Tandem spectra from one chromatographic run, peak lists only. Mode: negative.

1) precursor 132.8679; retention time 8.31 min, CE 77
VERY STRONG (over 50%): 132.8680. WEAK (up to 5%): 59.0139 69.0984.

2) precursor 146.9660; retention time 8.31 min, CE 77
VERY STRONG (over 50%): 61.9885. WEAK (up to 5%): 63.4300 66.2059 95.2966.

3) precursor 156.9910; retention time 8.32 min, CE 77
VERY STRONG (over 50%): 59.0139.

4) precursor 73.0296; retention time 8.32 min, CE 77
VERY STRONG (over 50%): 73.0297. MEDIUM (5 to 20%): 40.4676.

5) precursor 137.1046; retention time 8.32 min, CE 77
VERY STRONG (over 50%): 137.1047. MEDIUM (5 to 20%): 63.0755 93.0349 93.0458. WEAK (up to 5%): 47.9500 88.0572.

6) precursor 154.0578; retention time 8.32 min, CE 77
VERY STRONG (over 50%): 47.9995. MEDIUM (5 to 20%): 46.2091 49.0436.

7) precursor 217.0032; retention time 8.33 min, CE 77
VERY STRONG (over 50%): 59.0139. STRONG (20 to 50%): 174.9924. MEDIUM (5 to 20%): 217.0025.

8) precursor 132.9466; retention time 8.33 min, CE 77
VERY STRONG (over 50%): 44.1099 44.4536 47.5214 50.7796 63.7244.

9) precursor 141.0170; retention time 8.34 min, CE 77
VERY STRONG (over 50%): 59.0139.

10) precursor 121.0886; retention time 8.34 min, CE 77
VERY STRONG (over 50%): 121.0887. MEDIUM (5 to 20%): 59.7930 77.9230.

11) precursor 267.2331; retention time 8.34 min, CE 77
VERY STRONG (over 50%): 267.2319. MEDIUM (5 to 20%): 220.9468.

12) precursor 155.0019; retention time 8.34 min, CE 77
VERY STRONG (over 50%): 92.0939 103.3854 112.9460.

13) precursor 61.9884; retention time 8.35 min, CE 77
VERY STRONG (over 50%): 61.9885. MEDIUM (5 to 20%): 45.9935.

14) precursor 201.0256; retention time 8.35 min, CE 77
VERY STRONG (over 50%): 59.0139. MEDIUM (5 to 20%): 201.0253. WEAK (up to 5%): 157.0364.

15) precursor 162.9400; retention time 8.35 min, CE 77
VERY STRONG (over 50%): 61.9885. WEAK (up to 5%): 118.9937.

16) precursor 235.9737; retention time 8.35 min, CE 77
VERY STRONG (over 50%): 59.0138. MEDIUM (5 to 20%): 131.3290 216.5179.

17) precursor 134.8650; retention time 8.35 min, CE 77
VERY STRONG (over 50%): 134.8655. WEAK (up to 5%): 51.0201 92.0253.

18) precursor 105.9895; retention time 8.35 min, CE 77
VERY STRONG (over 50%): 59.9967. STRONG (20 to 50%): 41.0147 50.6136 83.2066 85.4781 90.1724 95.4591 100.2464.

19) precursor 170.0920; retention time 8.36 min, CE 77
VERY STRONG (over 50%): 72.0093 153.0657 170.0924. STRONG (20 to 50%): 64.9328. MEDIUM (5 to 20%): 72.9093.

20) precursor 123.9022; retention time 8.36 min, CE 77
VERY STRONG (over 50%): 123.9024. MEDIUM (5 to 20%): 44.6202 70.8582 74.5297 78.9239 102.4830.

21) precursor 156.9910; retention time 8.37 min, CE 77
VERY STRONG (over 50%): 59.0139.

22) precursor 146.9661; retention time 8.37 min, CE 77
VERY STRONG (over 50%): 61.9884. WEAK (up to 5%): 45.9935.

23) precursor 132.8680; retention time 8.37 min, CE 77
VERY STRONG (over 50%): 132.8680. WEAK (up to 5%): 59.1856 113.5391.

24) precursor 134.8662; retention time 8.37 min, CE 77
VERY STRONG (over 50%): 134.8655. WEAK (up to 5%): 43.0627 92.0256 119.6770.

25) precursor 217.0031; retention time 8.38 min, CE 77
VERY STRONG (over 50%): 59.0139. STRONG (20 to 50%): 174.9926. MEDIUM (5 to 20%): 217.0021.

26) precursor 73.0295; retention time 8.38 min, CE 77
VERY STRONG (over 50%): 73.0296. MEDIUM (5 to 20%): 45.8827.

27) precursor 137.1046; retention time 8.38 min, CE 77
VERY STRONG (over 50%): 137.1048. MEDIUM (5 to 20%): 60.9804 93.0344.

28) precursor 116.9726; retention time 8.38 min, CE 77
VERY STRONG (over 50%): 73.0296. MEDIUM (5 to 20%): 99.0088.

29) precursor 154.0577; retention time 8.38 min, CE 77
VERY STRONG (over 50%): 47.9995. MEDIUM (5 to 20%): 42.5764 67.8802 70.6792 74.5405 101.8665.

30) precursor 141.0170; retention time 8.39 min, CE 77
VERY STRONG (over 50%): 59.0139.

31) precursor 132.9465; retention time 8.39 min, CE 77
VERY STRONG (over 50%): 43.9887.

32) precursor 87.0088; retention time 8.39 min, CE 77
VERY STRONG (over 50%): 57.6419.

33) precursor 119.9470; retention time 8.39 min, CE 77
VERY STRONG (over 50%): 61.9885. MEDIUM (5 to 20%): 63.2970 87.7806 104.1910.

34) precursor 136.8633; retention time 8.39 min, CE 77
VERY STRONG (over 50%): 136.8630. MEDIUM (5 to 20%): 52.0388 88.0531 93.0353.

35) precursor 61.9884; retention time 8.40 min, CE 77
VERY STRONG (over 50%): 61.9885. MEDIUM (5 to 20%): 45.9935.

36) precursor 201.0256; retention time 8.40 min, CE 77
VERY STRONG (over 50%): 59.0139. MEDIUM (5 to 20%): 157.0362. WEAK (up to 5%): 201.0261.

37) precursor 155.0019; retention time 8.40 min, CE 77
VERY STRONG (over 50%): 51.6075 56.2245 73.9301 80.3256.

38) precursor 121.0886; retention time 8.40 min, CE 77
VERY STRONG (over 50%): 121.0887. MEDIUM (5 to 20%): 72.6663.

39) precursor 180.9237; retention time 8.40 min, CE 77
VERY STRONG (over 50%): 83.0251. STRONG (20 to 50%): 78.9882 85.7916 87.3084 120.6227 141.8801 171.4833.

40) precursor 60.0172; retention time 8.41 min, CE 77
VERY STRONG (over 50%): 60.0173.

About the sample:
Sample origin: Escherichia coli
MS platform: Thermo Orbitrap Exploris 240
Run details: time: 4 h; dose: 4x MIC; material: bacterial cell pellet; strain: clinical isolate
Dataset: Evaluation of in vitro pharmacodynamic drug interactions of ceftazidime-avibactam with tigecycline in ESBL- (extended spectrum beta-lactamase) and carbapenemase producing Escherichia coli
